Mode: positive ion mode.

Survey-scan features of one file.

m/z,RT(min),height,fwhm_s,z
251.126,7.52,3.8e1,5,-
186.957,7.53,4.9e1,7,-
283.058,7.53,3.4e1,5,-
110.018,7.53,2.6e1,8,-
141.955,7.55,4.6e1,5,-
613.293,7.57,4.5e1,5,-
167.137,7.58,3.6e1,7,-
1097.525,7.59,6.9e1,3,-
348.268,7.59,6.8e1,5,-
362.285,7.59,6.3e1,3,-
713.401,7.59,5.5e1,5,-
135.114,7.59,4.7e1,4,-
133.101,7.59,4.4e1,4,-
171.099,7.59,4.1e1,5,-
1099.537,7.59,3.0e1,3,-
151.111,7.59,2.9e1,3,-
589.429,7.59,2.7e1,2,-
107.083,7.59,1.9e1,5,-
852.546,7.59,1.4e1,3,-
716.051,7.59,1.4e1,3,-
685.436,7.59,8.0e1,3,1
159.115,7.59,6.8e1,6,-
712.398,7.59,6.7e1,3,-
1098.556,7.59,5.2e1,4,-
376.304,7.59,3.6e1,6,-
1044.622,7.59,3.0e1,4,-
710.397,7.59,2.9e1,3,-
384.159,7.59,2.5e1,4,-
268.060,7.59,1.7e1,4,-
111.977,7.59,1.4e1,3,-
407.168,7.59,1.3e1,5,-
1100.549,7.60,3.9e1,3,-
481.308,7.60,3.2e1,5,-
490.347,7.60,1.6e1,5,-
736.370,7.61,2.7e1,7,-
1046.610,7.61,1.5e1,4,-
115.965,7.64,1.6e1,5,-
600.302,7.66,7.9e1,3,-
601.311,7.67,7.8e1,2,-
119.083,7.69,7.6e1,5,-
749.284,7.69,7.5e1,4,-
137.130,7.69,6.6e1,5,-
480.225,7.69,6.2e1,4,-
105.067,7.69,3.9e1,5,-
478.230,7.69,2.3e1,5,-
754.295,7.69,2.2e1,3,-
215.161,7.69,1.9e1,5,-
524.249,7.69,1.6e1,4,-
135.112,7.70,7.0e1,4,-
133.100,7.70,6.8e1,6,-
273.076,7.70,5.7e1,5,-
121.100,7.70,3.9e1,6,-
109.099,7.70,1.9e1,5,-
452.214,7.70,4.8e1,5,-
536.149,7.70,3.2e1,6,-
752.289,7.70,2.9e1,4,-
467.258,7.70,2.5e1,5,-
309.104,7.70,2.3e1,5,-
751.285,7.70,2.2e1,5,-
167.146,7.70,2.2e1,5,-
748.280,7.70,1.8e1,3,-
504.209,7.71,4.0e1,7,-
310.090,7.71,3.0e1,5,-
112.958,7.75,1.7e1,5,-
169.974,7.78,1.8e1,6,-
156.964,7.78,1.4e1,9,-
182.982,7.80,1.4e1,4,-
114.970,7.80,1.4e1,10,-
130.964,7.81,6.0e1,21,-
128.952,7.81,6.5e1,7,-
113.962,7.87,6.3e1,21,-
241.880,7.87,2.1e1,8,-
115.963,7.88,2.3e1,18,-
128.950,7.89,6.7e1,10,-
111.981,7.89,3.0e1,32,-
139.990,7.89,1.8e1,11,-
111.518,7.89,1.7e1,14,-
602.345,7.92,4.6e1,4,-
679.259,7.92,2.9e1,6,-
257.223,7.93,6.8e1,6,-
680.257,7.93,3.5e1,6,-
505.271,7.94,4.5e1,3,-
1191.595,7.94,1.5e1,3,-
283.240,7.95,7.6e1,4,-
513.271,7.95,5.9e1,4,-
532.290,7.95,5.7e1,5,1
312.110,7.95,2.2e1,4,-
485.279,7.96,5.8e1,4,-
605.281,7.96,5.0e1,4,-
637.199,7.96,2.9e1,4,-
299.233,7.97,6.9e1,4,-
529.275,7.97,4.3e1,5,-
112.013,7.97,4.0e1,19,-
565.294,7.97,3.7e1,4,-
583.306,7.97,1.9e1,3,-
112.957,7.97,1.7e1,7,-
241.883,7.98,1.8e1,7,-
141.957,8.02,4.3e1,11,-
169.979,8.03,1.7e1,7,-
679.247,8.05,1.5e1,4,-
159.962,8.06,1.6e1,5,-
139.984,8.08,1.9e1,8,-
114.966,8.08,1.5e1,15,-
301.254,8.08,3.3e1,2,-
157.998,8.08,2.1e1,6,-
112.954,8.09,1.8e1,5,-
186.955,8.11,6.0e1,6,-
171.989,8.12,1.6e1,8,-
145.929,8.13,2.1e1,7,-
169.971,8.13,1.7e1,3,-
186.954,8.18,5.7e1,11,-
115.967,8.19,1.9e1,5,-
145.925,8.20,1.9e1,5,-
154.982,8.24,1.8e1,12,-
111.522,8.24,1.5e1,4,-
130.967,8.25,5.0e1,4,-
228.199,8.29,2.6e1,5,-
143.959,8.30,1.6e1,4,-
112.960,8.30,2.0e1,5,-
128.949,8.32,6.6e1,26,-
115.960,8.32,1.6e1,5,-
112.955,8.36,1.8e1,8,-
171.992,8.36,1.7e1,4,-
156.965,8.36,1.7e1,5,-
258.881,8.36,1.5e1,4,-
169.972,8.37,1.8e1,4,-
600.326,8.42,1.4e1,4,-
128.950,8.46,6.6e1,72,1
143.961,8.46,1.8e1,5,-
110.016,8.46,3.2e1,40,-
141.959,8.50,4.9e1,22,-
115.964,8.54,2.0e1,18,-
112.957,8.54,1.8e1,4,-
186.956,8.55,6.1e1,26,-
100.506,8.55,2.8e1,38,-
115.960,8.55,2.3e1,8,-
184.981,8.57,1.5e1,6,-
111.515,8.57,1.4e1,8,-
111.519,8.58,1.6e1,13,-
141.956,8.60,4.3e1,5,-
387.172,8.60,3.4e1,5,-
113.962,8.61,6.3e1,43,-
409.157,8.62,1.7e1,4,-
154.991,8.62,1.7e1,2,-
145.929,8.63,1.5e1,10,-
130.964,8.64,6.5e1,52,-
169.976,8.65,2.2e1,4,-
154.994,8.66,1.6e1,4,-
265.101,8.67,6.8e1,7,-
139.985,8.67,2.5e1,5,-
114.969,8.68,1.5e1,6,-
156.971,8.69,1.8e1,7,-
115.962,8.71,2.0e1,5,-
141.961,8.72,5.3e1,4,-
111.982,8.72,3.4e1,7,-
141.956,8.74,5.4e1,4,-
112.952,8.74,1.5e1,6,-
139.983,8.75,2.4e1,2,-
111.980,8.79,2.7e1,13,-
169.975,8.79,1.8e1,4,-
241.886,8.81,2.5e1,8,-
154.991,8.82,1.7e1,5,-
186.953,8.86,6.5e1,12,-
182.973,8.86,1.7e1,4,-
139.986,8.90,2.4e1,10,-
115.964,8.90,2.3e1,3,-
110.015,8.91,3.5e1,6,-
111.983,8.93,2.3e1,11,-
159.963,8.93,1.4e1,6,-
111.518,8.95,1.7e1,15,-
114.965,8.95,1.5e1,2,-
111.978,8.96,2.5e1,4,-
241.883,8.96,1.8e1,7,-
141.959,9.01,5.4e1,31,-
115.964,9.01,2.0e1,8,-
186.957,9.02,5.4e1,5,-
111.516,9.04,1.6e1,6,-
811.275,9.08,2.8e1,3,-
321.034,9.08,1.9e1,4,-
489.219,9.09,3.8e1,3,-
420.227,9.09,2.1e1,5,-
369.164,9.11,5.3e1,8,-
425.125,9.12,7.2e1,6,-
467.211,9.12,3.8e1,6,-
147.059,9.12,2.0e1,3,-
248.011,9.12,1.4e1,6,-
235.007,9.12,2.1e1,5,-
488.264,9.12,2.0e1,4,-
154.983,9.12,1.6e1,6,-
119.047,9.12,1.5e1,6,-
419.221,9.13,7.8e1,14,-
156.964,9.13,1.4e1,4,-
434.237,9.15,1.4e1,3,-
288.283,9.16,2.6e1,5,-
182.966,9.16,1.5e1,6,-
111.518,9.18,1.4e1,7,-
115.962,9.19,2.1e1,3,-
411.167,9.20,2.8e1,3,-
115.964,9.23,2.0e1,4,-
169.975,9.23,2.2e1,11,-
